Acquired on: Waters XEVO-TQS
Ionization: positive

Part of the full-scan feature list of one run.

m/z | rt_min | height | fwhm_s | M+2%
172.104 | 2.29 | 7.5e6 | 10 | -
108.898 | 2.29 | 7.2e6 | 14 | -
171.720 | 2.29 | 6.9e6 | 14 | -
216.929 | 2.29 | 4.2e6 | 10 | -
280.642 | 2.29 | 4.1e6 | 120 | -
216.993 | 2.29 | 4.1e6 | 39 | -
217.313 | 2.29 | 3.6e6 | 16 | -
171.336 | 2.29 | 3.4e6 | 135 | -
381.808 | 2.29 | 3.4e6 | 37 | -
193.812 | 2.29 | 3.3e6 | 29 | -
238.957 | 2.29 | 2.8e6 | 18 | -
452.876 | 2.33 | 2.0e7 | 6 | -
453.260 | 2.33 | 1.9e7 | 10 | -
453.196 | 2.33 | 1.9e7 | 8 | -
453.068 | 2.33 | 1.9e7 | 6 | -
453.132 | 2.33 | 1.9e7 | 8 | -
453.388 | 2.33 | 1.8e7 | 6 | -
453.324 | 2.33 | 1.7e7 | 6 | -
236.267 | 2.33 | 1.6e7 | 106 | -
453.580 | 2.33 | 1.6e7 | 10 | -
453.516 | 2.33 | 1.5e7 | 6 | -
453.645 | 2.33 | 1.4e7 | 12 | -
453.004 | 2.33 | 1.4e7 | 6 | -
452.812 | 2.33 | 1.3e7 | 12 | -
453.452 | 2.33 | 1.3e7 | 14 | -
452.748 | 2.33 | 8.4e6 | 8 | -
453.837 | 2.33 | 8.1e6 | 8 | -
217.121 | 2.33 | 4.6e6 | 20 | -
193.876 | 2.33 | 3.9e6 | 29 | -
324.759 | 2.33 | 3.8e6 | 39 | -
322.966 | 2.33 | 3.7e6 | 16 | -
235.243 | 2.33 | 3.4e6 | 51 | -
324.951 | 2.33 | 3.3e6 | 29 | -
161.090 | 2.33 | 3.0e6 | 16 | -
326.871 | 2.33 | 2.6e6 | 12 | -
117.928 | 2.33 | 2.6e6 | 16 | -
233.962 | 2.36 | 2.9e7 | 96 | -
234.090 | 2.36 | 2.8e7 | 100 | -
235.947 | 2.36 | 2.6e7 | 110 | -
233.578 | 2.36 | 2.4e7 | 98 | -
564.340 | 2.36 | 2.4e7 | 6 | -
235.627 | 2.36 | 2.3e7 | 100 | -
564.148 | 2.36 | 2.1e7 | 6 | -
233.450 | 2.36 | 2.1e7 | 75 | -
235.435 | 2.36 | 2.0e7 | 96 | -
564.020 | 2.36 | 1.9e7 | 6 | -
234.346 | 2.36 | 1.0e7 | 108 | -
238.060 | 2.36 | 8.1e6 | 106 | -
237.612 | 2.36 | 7.7e6 | 96 | -
234.410 | 2.36 | 6.5e6 | 98 | -
234.474 | 2.36 | 3.9e6 | 75 | -
234.795 | 2.36 | 3.7e6 | 86 | -
281.090 | 2.36 | 3.6e6 | 45 | -
283.011 | 2.36 | 2.8e6 | 20 | -
233.706 | 2.40 | 3.0e7 | 88 | -
233.642 | 2.40 | 2.9e7 | 77 | -
236.011 | 2.40 | 2.6e7 | 98 | -
325.143 | 2.40 | 3.5e6 | 12 | -
325.079 | 2.40 | 2.8e6 | 39 | -
235.883 | 2.43 | 3.0e7 | 82 | -
236.203 | 2.43 | 2.1e7 | 90 | -
237.548 | 2.43 | 6.9e6 | 106 | -
239.277 | 2.43 | 3.5e6 | 45 | -
73.739 | 2.43 | 3.1e6 | 29 | -
238.893 | 2.43 | 2.9e6 | 22 | -
225.894 | 2.46 | 3.1e7 | 6 | -
226.022 | 2.46 | 3.1e7 | 6 | -
608.131 | 2.46 | 2.7e7 | 10 | -
608.003 | 2.46 | 2.3e7 | 10 | -
266.171 | 2.46 | 1.7e7 | 10 | -
608.771 | 2.46 | 1.7e7 | 8 | -
265.722 | 2.46 | 1.4e7 | 6 | -
227.239 | 2.46 | 1.1e7 | 10 | -
227.110 | 2.46 | 1.0e7 | 10 | -
226.662 | 2.46 | 9.1e6 | 8 | -
226.726 | 2.46 | 8.0e6 | 12 | -
227.431 | 2.46 | 7.9e6 | 14 | -
244.271 | 2.46 | 6.6e6 | 8 | -
227.367 | 2.46 | 6.5e6 | 12 | -
294.857 | 2.46 | 4.7e6 | 61 | -
227.495 | 2.46 | 4.5e6 | 16 | -
235.179 | 2.46 | 4.0e6 | 88 | -
100.380 | 2.46 | 4.0e6 | 55 | -
221.796 | 2.46 | 3.4e6 | 31 | -
280.706 | 2.46 | 2.8e6 | 39 | -
118.120 | 2.46 | 2.7e6 | 12 | -
103.519 | 2.46 | 2.4e6 | 18 | -
234.923 | 2.50 | 4.5e6 | 65 | -
283.139 | 2.50 | 3.1e6 | 37 | -
235.051 | 2.50 | 2.7e6 | 12 | -
234.859 | 2.53 | 4.5e6 | 67 | -
236.651 | 2.53 | 3.8e6 | 55 | -
182.286 | 2.53 | 2.8e6 | 16 | -
203.802 | 2.57 | 7.5e6 | 10 | -
324.695 | 2.57 | 3.9e6 | 51 | -
325.015 | 2.57 | 3.6e6 | 33 | -
324.630 | 2.57 | 3.1e6 | 39 | -
177.547 | 2.57 | 2.8e6 | 10 | -
161.154 | 2.57 | 2.6e6 | 45 | -
652.433 | 2.60 | 1.9e7 | 6 | -
652.113 | 2.60 | 1.9e7 | 6 | -
652.177 | 2.60 | 1.8e7 | 6 | -
652.369 | 2.60 | 1.7e7 | 6 | -
652.241 | 2.60 | 1.6e7 | 6 | -
652.625 | 2.60 | 1.6e7 | 6 | -
652.497 | 2.60 | 1.5e7 | 6 | -
652.561 | 2.60 | 1.4e7 | 6 | -
651.985 | 2.60 | 1.3e7 | 6 | -
652.753 | 2.60 | 9.5e6 | 6 | -
327.000 | 2.60 | 4.3e6 | 14 | -
73.995 | 2.60 | 4.1e6 | 171 | -
171.016 | 2.60 | 4.1e6 | 133 | -
322.838 | 2.60 | 3.6e6 | 20 | -
326.936 | 2.60 | 3.5e6 | 33 | -
195.157 | 2.60 | 3.3e6 | 98 | -
324.566 | 2.60 | 2.7e6 | 20 | -
87.828 | 2.63 | 3.7e6 | 35 | -
237.228 | 2.63 | 3.5e6 | 47 | -
222.372 | 2.63 | 2.8e6 | 67 | -
99.612 | 2.67 | 4.2e6 | 114 | -
237.292 | 2.67 | 3.6e6 | 45 | -
760.369 | 2.67 | 3.1e6 | 8 | -
239.085 | 2.67 | 2.9e6 | 35 | -
221.091 | 2.67 | 2.3e6 | 12 | -
222.820 | 2.67 | 2.2e6 | 20 | -
236.972 | 2.70 | 4.4e6 | 51 | -
244.848 | 2.70 | 4.1e6 | 16 | -
293.448 | 2.70 | 3.8e6 | 114 | -
293.576 | 2.70 | 3.3e6 | 59 | -
238.380 | 2.70 | 3.3e6 | 43 | -
220.771 | 2.70 | 3.1e6 | 16 | -
322.902 | 2.70 | 3.0e6 | 24 | -
323.158 | 2.70 | 2.8e6 | 16 | -
281.346 | 2.70 | 2.7e6 | 20 | -
177.867 | 2.74 | 6.3e6 | 157 | -
293.128 | 2.74 | 6.1e6 | 122 | -
198.935 | 2.74 | 3.4e6 | 57 | -
239.021 | 2.74 | 2.9e6 | 14 | -
293.512 | 2.74 | 2.8e6 | 27 | -
99.548 | 2.74 | 2.5e6 | 12 | -
759.345 | 2.74 | 2.2e6 | 27 | -
171.080 | 2.77 | 4.6e6 | 169 | -
178.124 | 2.80 | 6.1e6 | 163 | -
236.716 | 2.80 | 3.3e6 | 18 | -
73.611 | 2.80 | 2.7e6 | 45 | -
293.640 | 2.80 | 2.4e6 | 16 | -
281.218 | 2.84 | 3.5e6 | 45 | -
171.272 | 2.84 | 3.4e6 | 137 | -
221.732 | 2.84 | 3.2e6 | 31 | -
87.956 | 2.84 | 2.7e6 | 16 | -
281.282 | 2.84 | 2.7e6 | 18 | -
218.914 | 2.84 | 2.1e6 | 20 | -
122.603 | 2.87 | 3.8e6 | 71 | -
292.551 | 2.87 | 3.8e6 | 20 | -
194.261 | 2.87 | 2.9e6 | 75 | -
223.076 | 2.87 | 2.9e6 | 29 | -
281.026 | 2.87 | 2.7e6 | 8 | -
324.951 | 2.87 | 2.6e6 | 16 | -
253.300 | 2.87 | 1.9e6 | 22 | -
322.774 | 2.91 | 3.9e6 | 43 | -
195.285 | 2.91 | 3.4e6 | 80 | -
758.064 | 2.91 | 3.4e6 | 51 | -
161.090 | 2.91 | 3.3e6 | 29 | -
221.027 | 2.91 | 3.3e6 | 39 | -
325.143 | 2.91 | 2.8e6 | 24 | -
370.795 | 2.91 | 2.8e6 | 12 | -
194.325 | 2.91 | 2.6e6 | 16 | -
170.695 | 2.91 | 2.5e6 | 18 | -
74.123 | 2.94 | 4.6e6 | 141 | -
294.729 | 2.94 | 4.3e6 | 126 | -
199.127 | 2.94 | 2.7e6 | 12 | -
218.978 | 2.94 | 2.5e6 | 27 | -
222.436 | 2.94 | 2.4e6 | 20 | -
237.036 | 2.97 | 4.4e6 | 59 | -
222.052 | 2.97 | 3.9e6 | 65 | -
371.115 | 2.97 | 3.4e6 | 14 | -
236.844 | 2.97 | 3.3e6 | 39 | -
194.197 | 2.97 | 3.2e6 | 94 | -
88.085 | 2.97 | 3.2e6 | 37 | -
391.348 | 2.97 | 3.1e6 | 18 | -
238.765 | 2.97 | 2.5e6 | 14 | -
176.907 | 3.01 | 3.5e6 | 29 | -
193.748 | 3.01 | 3.4e6 | 43 | -
237.164 | 3.01 | 3.4e6 | 73 | -
194.005 | 3.01 | 2.8e6 | 55 | -
178.572 | 3.01 | 2.8e6 | 22 | -
161.218 | 3.01 | 2.7e6 | 29 | -
181.518 | 3.01 | 2.4e6 | 18 | -
326.871 | 3.01 | 2.3e6 | 12 | -
221.219 | 3.01 | 1.9e6 | 20 | -
160.706 | 3.04 | 2.1e6 | 39 | -
194.389 | 3.08 | 3.0e6 | 31 | -
239.021 | 3.08 | 2.9e6 | 65 | -
194.965 | 3.08 | 2.9e6 | 55 | -
220.899 | 3.08 | 2.8e6 | 18 | -
280.834 | 3.08 | 2.8e6 | 47 | -
171.464 | 3.08 | 2.2e6 | 24 | -
118.056 | 3.11 | 3.3e6 | 57 | -
237.100 | 3.11 | 3.0e6 | 24 | -
123.371 | 3.11 | 3.0e6 | 8 | -
238.829 | 3.11 | 2.8e6 | 29 | -
177.035 | 3.11 | 1.9e6 | 24 | -
182.158 | 3.14 | 1.5e7 | 10 | -
182.286 | 3.14 | 1.2e7 | 12 | -
182.350 | 3.14 | 1.1e7 | 10 | -
182.094 | 3.14 | 1.1e7 | 10 | -
182.222 | 3.14 | 1.1e7 | 10 | -
181.966 | 3.14 | 1.1e7 | 12 | -
182.030 | 3.14 | 1.1e7 | 10 | -
181.838 | 3.14 | 9.6e6 | 14 | -
181.902 | 3.14 | 9.0e6 | 12 | -
181.774 | 3.14 | 8.9e6 | 12 | -
182.414 | 3.14 | 8.5e6 | 12 | -
784.376 | 3.14 | 8.4e6 | 6 | -
181.646 | 3.14 | 7.5e6 | 10 | -
182.478 | 3.14 | 7.2e6 | 16 | -
181.710 | 3.14 | 6.7e6 | 12 | -
182.606 | 3.14 | 6.2e6 | 12 | -
149.051 | 3.14 | 4.3e6 | 18 | -
148.730 | 3.14 | 3.5e6 | 41 | -
269.116 | 3.14 | 3.1e6 | 14 | -
148.794 | 3.14 | 3.1e6 | 47 | -
283.011 | 3.14 | 2.7e6 | 43 | -
759.153 | 3.14 | 2.6e6 | 18 | -
219.170 | 3.14 | 2.6e6 | 33 | -
235.243 | 3.14 | 2.5e6 | 43 | -
349.154 | 3.14 | 2.4e6 | 14 | -
148.987 | 3.18 | 5.1e6 | 18 | -
148.923 | 3.18 | 4.7e6 | 10 | -
182.542 | 3.18 | 4.7e6 | 10 | -
148.859 | 3.18 | 4.5e6 | 71 | -
149.243 | 3.18 | 4.1e6 | 96 | -
176.971 | 3.18 | 3.0e6 | 33 | -
294.600 | 3.18 | 2.7e6 | 45 | -
402.040 | 3.18 | 2.7e6 | 10 | -
160.898 | 3.18 | 2.6e6 | 33 | -
234.666 | 3.18 | 2.1e6 | 39 | -
170.823 | 3.21 | 3.5e6 | 124 | -
117.864 | 3.21 | 3.3e6 | 51 | -
217.313 | 3.21 | 2.9e6 | 22 | -
177.547 | 3.21 | 2.7e6 | 39 | -
150.203 | 3.21 | 2.6e6 | 18 | -
117.928 | 3.21 | 2.6e6 | 14 | -
150.011 | 3.21 | 2.6e6 | 63 | -
88.213 | 3.21 | 2.3e6 | 33 | -
74.251 | 3.25 | 3.8e6 | 135 | -
235.115 | 3.25 | 3.5e6 | 10 | -
195.093 | 3.25 | 2.7e6 | 10 | -
216.801 | 3.25 | 2.5e6 | 22 | -
281.154 | 3.25 | 2.3e6 | 55 | -
193.620 | 3.25 | 2.1e6 | 33 | -
150.139 | 3.28 | 2.9e6 | 35 | -
324.759 | 3.28 | 2.8e6 | 20 | -
234.859 | 3.28 | 2.3e6 | 10 | -
118.120 | 3.31 | 3.3e6 | 88 | -
118.248 | 3.31 | 3.2e6 | 69 | -
87.892 | 3.31 | 2.5e6 | 57 | -
228.071 | 3.31 | 2.1e6 | 18 | -
281.026 | 3.35 | 3.5e6 | 57 | -
239.149 | 3.35 | 3.1e6 | 31 | -
327.128 | 3.35 | 2.7e6 | 14 | -
170.631 | 3.35 | 2.6e6 | 20 | -
177.227 | 3.35 | 2.5e6 | 41 | -
161.218 | 3.35 | 2.5e6 | 16 | -
217.249 | 3.35 | 2.3e6 | 18 | -
353.379 | 3.38 | 6.5e6 | 12 | -
353.187 | 3.38 | 6.3e6 | 14 | -
353.315 | 3.38 | 6.1e6 | 10 | -
352.995 | 3.38 | 6.0e6 | 18 | -
352.867 | 3.38 | 5.3e6 | 22 | -
352.931 | 3.38 | 5.2e6 | 16 | -
353.059 | 3.38 | 5.1e6 | 18 | -
353.123 | 3.38 | 4.9e6 | 29 | -
352.739 | 3.38 | 4.8e6 | 20 | -
352.803 | 3.38 | 4.8e6 | 22 | -
353.251 | 3.38 | 4.4e6 | 16 | -
353.507 | 3.38 | 4.0e6 | 14 | -
295.433 | 3.38 | 3.2e6 | 65 | -
73.611 | 3.38 | 3.0e6 | 67 | -
195.221 | 3.38 | 2.8e6 | 77 | -
280.770 | 3.38 | 2.8e6 | 14 | -
177.099 | 3.38 | 2.7e6 | 12 | -
193.812 | 3.38 | 2.5e6 | 18 | -
88.149 | 3.38 | 2.5e6 | 45 | -
327.000 | 3.38 | 2.4e6 | 35 | -
236.716 | 3.38 | 2.4e6 | 14 | -
239.085 | 3.38 | 2.4e6 | 31 | -
122.474 | 3.42 | 3.2e6 | 10 | -
292.551 | 3.42 | 2.9e6 | 49 | -
117.992 | 3.42 | 2.5e6 | 41 | -
117.800 | 3.42 | 2.2e6 | 37 | -
217.057 | 3.42 | 2.0e6 | 16 | -
758.769 | 3.45 | 4.2e6 | 55 | -
88.277 | 3.45 | 2.2e6 | 41 | -
293.000 | 3.48 | 5.8e6 | 249 | -
293.320 | 3.48 | 5.8e6 | 179 | -
171.400 | 3.48 | 3.1e6 | 47 | -
239.213 | 3.48 | 3.1e6 | 67 | -
238.380 | 3.48 | 3.0e6 | 14 | -
280.706 | 3.48 | 2.9e6 | 22 | -
253.364 | 3.48 | 2.6e6 | 12 | -
227.495 | 3.48 | 2.5e6 | 47 | -
224.037 | 3.48 | 2.5e6 | 27 | -
293.512 | 3.52 | 4.5e6 | 33 | -
222.180 | 3.52 | 3.9e6 | 106 | -
222.308 | 3.52 | 3.3e6 | 133 | -
760.177 | 3.52 | 2.6e6 | 18 | -
123.371 | 3.52 | 2.4e6 | 24 | -
237.036 | 3.52 | 2.2e6 | 41 | -
252.147 | 3.52 | 1.7e6 | 22 | -
221.604 | 3.55 | 3.1e6 | 14 | -
324.951 | 3.55 | 2.2e6 | 18 | -
198.999 | 3.55 | 2.2e6 | 41 | -
760.369 | 3.55 | 1.9e6 | 16 | -
87.636 | 3.55 | 1.9e6 | 12 | -
170.567 | 3.55 | 1.7e6 | 24 | -
224.229 | 3.59 | 2.8e6 | 27 | -
178.636 | 3.59 | 2.5e6 | 18 | -
114.277 | 3.59 | 2.4e6 | 12 | -
234.859 | 3.59 | 2.2e6 | 57 | -
219.042 | 3.59 | 1.8e6 | 14 | -
758.641 | 3.62 | 3.6e6 | 92 | -
234.474 | 3.62 | 3.5e6 | 41 | -
193.876 | 3.62 | 2.7e6 | 47 | -
87.700 | 3.62 | 2.5e6 | 51 | -
222.436 | 3.62 | 2.5e6 | 27 | -
238.893 | 3.62 | 2.4e6 | 12 | -
194.901 | 3.62 | 2.2e6 | 61 | -
758.833 | 3.62 | 2.1e6 | 18 | -
759.089 | 3.62 | 1.8e6 | 12 | -
216.865 | 3.65 | 3.6e6 | 35 | -
352.867 | 3.65 | 3.5e6 | 12 | -
122.346 | 3.65 | 3.2e6 | 8 | -
148.730 | 3.65 | 3.1e6 | 29 | -
758.961 | 3.65 | 2.5e6 | 24 | -
352.739 | 3.65 | 2.4e6 | 12 | -
295.497 | 3.65 | 2.2e6 | 27 | -
224.101 | 3.65 | 2.2e6 | 31 | -
74.379 | 3.65 | 2.1e6 | 45 | -
239.405 | 3.65 | 1.9e6 | 29 | -
445.449 | 3.69 | 4.9e6 | 12 | -
353.187 | 3.69 | 3.7e6 | 10 | -
352.931 | 3.69 | 3.4e6 | 12 | -
280.898 | 3.69 | 3.3e6 | 39 | -
195.093 | 3.69 | 3.2e6 | 24 | -
353.443 | 3.69 | 3.0e6 | 12 | -
223.012 | 3.69 | 2.7e6 | 14 | -
148.923 | 3.69 | 2.5e6 | 24 | -
760.241 | 3.69 | 2.2e6 | 55 | -
760.305 | 3.69 | 2.2e6 | 22 | -
759.217 | 3.69 | 2.1e6 | 18 | -
760.433 | 3.69 | 1.8e6 | 20 | -
149.115 | 3.72 | 3.1e6 | 53 | -
177.035 | 3.72 | 2.7e6 | 37 | -
161.154 | 3.72 | 2.6e6 | 29 | -
181.774 | 3.72 | 2.5e6 | 20 | -
223.781 | 3.72 | 2.2e6 | 41 | -
129.199 | 3.72 | 2.1e6 | 24 | -
431.236 | 3.76 | 3.5e7 | 6 | -
431.364 | 3.76 | 3.4e7 | 6 | -
431.300 | 3.76 | 3.3e7 | 6 | -
431.172 | 3.76 | 3.2e7 | 6 | -
431.428 | 3.76 | 3.1e7 | 6 | -
431.108 | 3.76 | 2.9e7 | 6 | -
431.044 | 3.76 | 2.9e7 | 6 | -
430.980 | 3.76 | 2.8e7 | 6 | -
430.852 | 3.76 | 2.6e7 | 6 | -
431.556 | 3.76 | 2.2e7 | 6 | -
432.260 | 3.76 | 1.3e7 | 8 | -
432.004 | 3.76 | 1.0e7 | 6 | -
432.452 | 3.76 | 9.4e6 | 6 | -
432.068 | 3.76 | 9.4e6 | 10 | -
432.324 | 3.76 | 9.1e6 | 8 | -
432.196 | 3.76 | 8.4e6 | 10 | -
432.516 | 3.76 | 6.1e6 | 6 | -
293.384 | 3.76 | 5.9e6 | 222 | -
447.370 | 3.76 | 4.6e6 | 14 | -
160.962 | 3.76 | 3.1e6 | 37 | -
221.796 | 3.76 | 3.0e6 | 90 | -
235.115 | 3.76 | 3.0e6 | 22 | -
373.100 | 3.76 | 2.8e6 | 16 | -
150.075 | 3.76 | 2.7e6 | 49 | -
182.030 | 3.76 | 2.6e6 | 49 | -
283.203 | 3.76 | 2.0e6 | 16 | -
149.627 | 3.76 | 1.9e6 | 8 | -
73.931 | 3.79 | 4.1e6 | 118 | -
194.069 | 3.79 | 2.8e6 | 90 | -
194.709 | 3.79 | 2.7e6 | 20 | -
148.282 | 3.79 | 2.6e6 | 33 | -
222.884 | 3.79 | 2.4e6 | 12 | -
281.346 | 3.79 | 2.4e6 | 47 | -
194.389 | 3.79 | 2.2e6 | 37 | -
223.973 | 3.79 | 2.2e6 | 35 | -
281.090 | 3.79 | 2.1e6 | 16 | -
160.834 | 3.79 | 1.9e6 | 12 | -
371.115 | 3.79 | 1.9e6 | 18 | -
87.764 | 3.82 | 3.1e6 | 29 | -
100.380 | 3.82 | 3.1e6 | 82 | -
161.090 | 3.82 | 3.0e6 | 63 | -
283.139 | 3.82 | 2.9e6 | 22 | -
